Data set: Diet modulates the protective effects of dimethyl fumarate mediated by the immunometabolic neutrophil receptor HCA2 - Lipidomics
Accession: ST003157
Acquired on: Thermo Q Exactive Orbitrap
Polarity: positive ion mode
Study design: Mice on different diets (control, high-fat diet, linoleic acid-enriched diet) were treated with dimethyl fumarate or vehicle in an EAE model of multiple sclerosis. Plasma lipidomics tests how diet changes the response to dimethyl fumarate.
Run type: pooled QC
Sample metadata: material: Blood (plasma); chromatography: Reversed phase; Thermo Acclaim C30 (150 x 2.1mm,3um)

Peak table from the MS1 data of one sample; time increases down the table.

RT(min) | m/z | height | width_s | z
4.02 | 1273.676 | 3.5e5 | 11 | -
4.02 | 828.052 | 3.5e5 | 14 | -
4.02 | 447.286 | 3.2e5 | 11 | -
4.07 | 482.324 | 4.9e6 | 11 | 1
4.07 | 1027.667 | 1.7e6 | 10 | -
4.07 | 1127.670 | 1.5e6 | 14 | 1
4.07 | 1049.650 | 1.1e6 | 14 | 1
4.07 | 1005.685 | 9.8e5 | 12 | -
4.07 | 540.330 | 8.1e5 | 8 | -
4.07 | 849.565 | 6.8e5 | 12 | -
4.07 | 546.317 | 6.4e5 | 15 | -
4.07 | 872.576 | 5.1e5 | 8 | -
4.07 | 604.312 | 4.6e5 | 23 | -
4.07 | 937.616 | 4.4e5 | 16 | 2
4.07 | 532.376 | 4.1e5 | 14 | -
4.07 | 1195.658 | 3.7e5 | 13 | 1
4.07 | 630.306 | 2.7e5 | 18 | -
4.07 | 583.419 | 2.7e5 | 20 | -
4.07 | 758.570 | 2.3e5 | 43 | -
4.07 | 443.252 | 1.5e5 | 13 | -
4.12 | 572.368 | 3.1e6 | 11 | 1
4.12 | 682.328 | 1.1e6 | 25 | 1
4.12 | 465.234 | 7.9e5 | 18 | 1
4.12 | 750.314 | 5.8e5 | 26 | -
4.12 | 461.264 | 2.1e5 | 8 | -
4.15 | 594.413 | 1.1e6 | 8 | 1
4.15 | 526.288 | 6.7e5 | 10 | -
4.15 | 616.394 | 3.3e5 | 7 | -
4.15 | 518.322 | 2.5e5 | 8 | -
4.15 | 696.461 | 1.9e5 | 7 | 1
4.15 | 740.552 | 1.8e5 | 8 | -
4.15 | 761.513 | 1.2e5 | 7 | -
4.15 | 740.288 | 1.1e5 | 8 | -
4.17 | 338.342 | 3.7e5 | 68 | 1
4.17 | 386.326 | 1.5e5 | 6 | -
4.17 | 696.526 | 1.1e5 | 6 | 1
4.20 | 576.404 | 3.9e5 | 9 | 1
4.23 | 408.309 | 1.7e6 | 7 | 1
4.23 | 793.630 | 1.3e6 | 6 | 1
4.23 | 362.303 | 6.5e5 | 7 | 1
